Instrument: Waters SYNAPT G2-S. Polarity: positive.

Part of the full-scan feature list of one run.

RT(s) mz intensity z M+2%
76 197.091 1.6e3 - -
76 103.956 1.2e3 - -
76 120.966 9.5e2 - -
76 191.974 9.4e2 - -
76 428.129 9.2e2 - -
76 848.304 9.1e2 - -
76 192.065 8.9e2 - -
76 460.146 7.8e2 - -
76 178.073 6.2e2 - -
81 119.050 9.7e3 - -
81 123.044 6.9e3 - -
81 147.044 6.2e3 - -
81 165.055 6.2e3 - -
81 393.018 3.8e3 - -
81 371.112 3.6e3 - -
81 182.081 2.8e3 - -
81 149.060 2.7e3 - -
81 393.095 2.1e3 - -
81 150.078 2.0e3 - -
81 276.090 1.7e3 - -
81 107.049 1.4e3 - -
81 237.134 1.3e3 - -
81 744.079 1.3e3 - -
81 832.299 1.1e3 - -
81 139.051 7.7e2 - -
84 310.128 9.7e3 1 -
84 350.120 4.1e3 - -
84 175.007 3.7e3 - -
84 118.065 3.4e3 - -
84 179.068 3.2e3 - -
84 188.069 2.5e3 - -
84 131.050 2.5e3 - -
84 226.024 2.3e3 - -
84 292.117 2.2e3 - -
84 406.144 2.1e3 - -
84 181.009 1.7e3 - -
84 119.073 1.6e3 - -
84 121.065 1.5e3 - -
84 428.125 1.3e3 - -
84 264.123 1.1e3 - -
84 686.096 1.1e3 - -
84 357.214 1.0e3 - -
84 481.953 7.5e2 - -
84 466.013 6.8e2 - -
89 110.035 8.6e3 - -
89 290.134 6.3e3 - -
89 333.140 4.9e3 1 -
89 161.092 4.2e3 - -
89 215.103 2.4e3 - -
89 328.089 2.3e3 - -
89 427.095 1.8e3 - -
89 191.003 9.2e2 - -
93 312.116 1.0e4 - -
93 446.082 8.5e3 1 -
93 664.113 8.0e3 - -
93 556.135 6.0e3 1 18
93 226.045 5.8e3 1 -
93 334.095 3.8e3 - -
93 295.059 3.7e3 - -
93 379.119 3.3e3 - -
93 564.048 2.5e3 - -
93 468.064 2.2e3 - -
93 204.061 2.2e3 - -
93 450.017 1.7e3 - -
93 294.101 1.5e3 - -
93 277.048 1.4e3 - -
93 384.088 1.1e3 - -
93 234.035 1.1e3 - -
93 366.091 1.1e3 - -
93 444.029 8.8e2 - -
93 357.210 8.8e2 - -
93 574.090 7.5e2 - -
96 176.066 7.1e3 - -
96 333.085 6.0e3 - -
96 289.041 5.7e3 - -
96 578.117 3.5e3 1 -
96 113.035 3.0e3 - -
96 542.064 2.8e3 - -
96 541.171 2.5e3 - -
96 680.200 2.4e3 - -
96 761.229 1.8e3 2 -
96 242.064 1.8e3 - -
96 586.028 1.7e3 - -
96 462.055 1.6e3 - -
96 135.017 1.4e3 - -
96 259.038 1.4e3 - -
96 238.974 1.3e3 - -
96 142.949 1.3e3 - -
96 395.093 1.2e3 - -
96 155.032 1.1e3 - -
96 305.014 1.0e3 - -
96 226.114 1.0e3 - -
96 286.088 9.3e2 - -
96 300.999 5.7e2 - -
101 106.029 5.1e3 - -
101 322.186 4.7e3 - -
101 204.134 1.5e3 - -
101 369.214 1.3e3 - -
101 124.040 9.9e2 - -
101 594.089 7.9e2 - -
101 310.175 6.4e2 - -
101 429.038 5.9e2 - -
104 673.092 1.1e4 - -
104 326.122 4.4e3 1 -
104 711.038 2.4e3 - -
104 696.075 2.2e3 - -
104 717.055 1.8e3 - -
104 288.203 1.8e3 - -
104 683.575 1.7e3 - -
104 342.072 1.4e3 - -
104 692.058 1.4e3 - -
104 175.119 1.4e3 - -
104 358.047 1.1e3 - -
104 405.208 9.9e2 - -
104 308.112 8.6e2 - -
104 673.582 7.6e2 - -
109 688.050 1.1e4 1 22
109 669.075 7.6e3 1 36
109 278.064 2.9e3 - -
109 348.169 2.6e3 - -
109 664.072 2.3e3 - -
109 298.052 1.8e3 - -
109 218.064 1.8e3 - -
109 635.099 1.5e3 - -
109 253.118 1.5e3 - -
109 131.045 1.3e3 - -
109 191.048 1.3e3 - -
109 636.267 1.2e3 - -
109 286.048 1.2e3 - -
109 231.084 1.1e3 - -
109 196.083 1.0e3 - -
109 614.328 1.0e3 - -
109 675.100 1.0e3 - -
109 686.057 9.6e2 - -
109 556.215 9.5e2 - -
109 181.061 7.7e2 - -
109 266.561 7.6e2 - -
109 295.147 6.0e2 - -
113 306.154 9.4e3 1 -
113 224.053 3.8e3 2 -
113 215.138 3.4e3 - -
113 288.064 2.8e3 1 -
113 142.050 2.6e3 - -
113 227.138 2.4e3 - -
113 522.070 1.7e3 - -
113 142.033 1.7e3 - -
113 535.186 1.5e3 - -
113 189.075 1.5e3 - -
113 617.129 1.4e3 - -
113 256.092 1.3e3 - -
113 677.067 1.2e3 1 60
113 618.115 1.2e3 - -
113 337.064 1.1e3 - -
113 614.411 1.1e3 - -
113 611.139 1.1e3 - -
113 617.122 9.3e2 - -
113 362.044 8.9e2 - -
113 698.048 8.1e2 1 -
113 761.219 7.9e2 - -
113 636.483 7.8e2 - -
113 614.494 7.1e2 - -
113 664.169 6.2e2 - -
118 179.048 1.1e4 1 -
118 290.056 9.9e3 2 -
118 235.020 9.7e3 1 10
118 177.033 9.3e3 - -
118 299.569 7.2e3 2 -
118 381.087 7.1e3 1 13
118 258.110 6.5e3 1 -
118 238.051 6.0e3 2 -
118 211.021 6.0e3 - -
118 466.105 5.5e3 - -
118 344.088 5.1e3 - -
118 261.054 5.0e3 - -
118 209.005 4.7e3 - -
118 421.083 4.6e3 1 -
118 322.106 3.8e3 - -
118 245.058 3.6e3 - -
118 199.071 3.6e3 - -
118 213.123 3.2e3 - -
118 270.566 3.2e3 - -
118 265.031 3.1e3 - -
118 691.058 3.1e3 - -
118 298.077 2.9e3 - -
118 334.042 2.7e3 - -
118 613.196 2.6e3 - -
118 605.051 2.4e3 1 -
118 162.022 2.3e3 - -
118 140.017 2.2e3 - -
118 243.560 2.1e3 - -
118 613.120 2.1e3 - -
118 185.038 2.0e3 - -
118 215.540 1.7e3 - -
118 170.027 1.7e3 - -
118 294.143 1.6e3 - -
118 102.055 1.6e3 - -
118 475.093 1.5e3 - -
118 614.365 1.5e3 - -
118 260.562 1.4e3 - -
118 246.564 1.2e3 - -
118 521.098 1.1e3 - -
118 234.046 9.6e2 - -
118 301.073 9.2e2 - -
118 215.049 9.0e2 - -
118 614.216 8.8e2 - -
118 239.050 8.5e2 - -
118 670.176 8.1e2 - -
118 364.058 6.8e2 - -
118 220.061 6.1e2 - -
118 636.299 6.1e2 - -
121 318.073 6.5e3 - -
121 322.121 5.2e3 1 -
121 308.583 4.6e3 - -
121 467.089 3.5e3 1 -
121 233.059 3.3e3 - -
121 306.075 3.2e3 - -
121 267.555 2.6e3 - -
121 335.042 2.5e3 - -
121 176.038 2.5e3 - -
121 193.064 2.3e3 - -
121 237.134 2.2e3 - -
121 239.150 2.2e3 - -
121 340.060 2.0e3 - -
121 145.061 1.9e3 - -
121 697.062 1.6e3 1 -
121 330.072 1.4e3 - -
121 292.201 1.4e3 - -
121 520.114 1.1e3 - -
121 274.101 1.1e3 - -
121 684.076 1.1e3 2 -
121 614.388 1.1e3 - -
121 289.048 9.4e2 - -
121 323.036 8.9e2 - -
121 212.128 8.8e2 - -
121 238.093 8.7e2 - -
121 551.129 8.2e2 - -
121 699.041 8.2e2 - -
121 283.020 7.2e2 - -
121 186.538 7.1e2 - -
121 538.035 4.8e2 - -
125 173.129 3.9e3 - -
125 402.126 3.8e3 - -
125 675.074 2.8e3 - -
125 672.584 2.6e3 - -
125 219.059 2.5e3 2 -
125 694.565 1.7e3 - -
125 144.102 1.6e3 - -
125 241.155 1.6e3 - -
125 693.057 1.5e3 - -
125 660.122 1.4e3 - -
125 697.077 1.2e3 - -
125 189.135 9.3e2 - -
125 336.040 9.3e2 - -
125 289.563 8.7e2 - -
125 260.075 8.4e2 - -
125 325.112 8.0e2 - -
125 317.011 7.8e2 - -
125 680.571 7.4e2 - -
125 302.526 6.4e2 - -
125 688.552 6.2e2 - -
125 714.044 4.1e2 - -
125 304.162 4.0e2 - -
130 218.139 8.8e3 - -
130 402.125 5.1e3 - -
130 350.180 3.2e3 - -
130 360.077 3.0e3 - -
130 710.033 1.7e3 - -
130 159.066 1.4e3 - -
130 361.001 1.3e3 - -
130 334.037 1.1e3 - -
130 189.134 9.8e2 - -
130 334.542 9.0e2 - -
130 322.053 8.5e2 - -
130 400.061 6.8e2 - -
130 204.153 6.2e2 - -
130 128.071 5.6e2 - -
130 726.029 5.4e2 - -
133 258.133 1.0e4 1 -
133 230.138 6.7e3 1 -
133 296.065 3.8e3 - -
133 344.102 3.6e3 - -
133 455.089 3.5e3 - -
133 322.187 2.8e3 - -
133 122.024 2.7e3 - -
133 159.113 2.5e3 - -
133 132.102 2.1e3 - -
133 318.574 2.0e3 - -
133 294.153 1.5e3 - -
133 349.074 1.1e3 - -
133 842.751 1.1e3 2 -
133 842.264 1.1e3 2 -
133 362.008 8.4e2 - -
133 339.054 8.3e2 - -
133 188.139 6.4e2 - -
133 203.082 5.5e2 - -
138 550.125 2.5e3 - -
138 842.252 1.9e3 2 -
138 723.066 1.9e3 1 -
138 408.093 1.8e3 - -
138 813.164 1.7e3 - -
138 477.069 1.6e3 - -
138 156.042 9.8e2 - -
138 341.587 9.6e2 - -
138 173.081 9.0e2 - -
138 149.023 7.8e2 - -
138 132.080 5.6e2 - -
142 346.087 1.0e4 2 -
142 232.154 9.3e3 1 -
142 160.076 6.6e3 1 9
142 136.040 6.1e3 - -
142 175.048 5.9e3 - -
142 390.094 4.8e3 2 -
142 819.172 4.4e3 1 12
142 223.108 2.7e3 - -
142 314.582 2.4e3 - -
142 305.578 2.4e3 - -
142 757.198 2.3e3 1 -
142 221.019 2.1e3 - -
142 154.050 2.1e3 - -
142 841.155 2.0e3 1 -
142 127.039 1.5e3 - -
142 481.150 1.1e3 - -
142 245.089 1.0e3 - -
142 332.583 9.6e2 - -
142 338.118 7.9e2 - -
142 337.575 6.8e2 - -
147 153.066 7.5e3 - -
147 361.092 2.3e3 2 -
147 828.121 2.1e3 1 -
147 388.108 2.1e3 - -
147 281.567 1.6e3 - -
147 381.184 1.1e3 - -
147 167.118 1.1e3 - -
147 386.099 9.0e2 - -
147 164.930 7.6e2 - -
147 562.126 7.2e2 - -
147 236.992 7.2e2 - -
147 835.145 6.6e2 - -
147 434.122 6.3e2 - -
150 423.083 8.3e3 - -
150 203.150 5.6e3 - -
150 199.058 2.8e3 - -
150 313.086 2.4e3 - -
150 252.074 2.2e3 - -
150 281.096 1.0e3 - -
150 362.089 1.0e3 - -
150 778.201 7.5e2 - -
150 464.079 5.9e2 - -
154 315.111 1.2e3 - -
154 268.910 5.9e2 - -
154 185.961 4.4e2 - -
159 322.066 5.3e3 - -
159 202.108 4.4e3 - -
159 191.085 1.3e3 - -
159 225.132 6.3e2 - -
162 329.025 4.5e3 - -
162 764.182 1.6e3 - -
162 633.179 9.4e2 - -
162 389.985 8.3e2 - -
162 638.129 7.0e2 - -
162 570.155 4.8e2 - -
162 460.630 4.7e2 - -
167 603.112 1.0e4 1 -
167 175.002 6.9e3 - -
167 191.973 4.6e3 - -
167 676.165 2.1e3 - -
167 192.980 1.5e3 - -
167 220.998 1.5e3 - -
167 236.970 1.4e3 - -
167 698.147 1.2e3 - -
167 669.066 9.5e2 - -
167 372.106 9.4e2 - -
167 452.249 9.4e2 - -
167 239.102 8.2e2 - -
167 193.973 6.3e2 - -
171 590.078 9.5e3 1 -
171 574.159 9.0e3 - -
171 262.986 8.8e3 1 -
171 742.200 6.2e3 1 -
171 249.978 5.7e3 1 -
171 135.031 4.9e3 - -
171 140.069 4.8e3 - -
171 181.010 3.3e3 - -
171 120.020 2.7e3 - -
171 525.141 2.1e3 - -
171 612.061 2.0e3 1 -
171 208.976 1.7e3 - -
171 686.064 1.7e3 - -
171 556.140 1.4e3 - -
171 263.074 1.4e3 - -
171 664.116 1.2e3 - -
171 707.092 1.2e3 - -
171 253.973 1.0e3 - -
171 207.967 8.8e2 - -
171 225.979 8.8e2 - -
171 633.189 6.1e2 - -
171 668.054 4.5e2 - -
171 786.164 4.5e2 - -
175 510.194 4.4e3 - -
175 322.055 3.2e3 - -
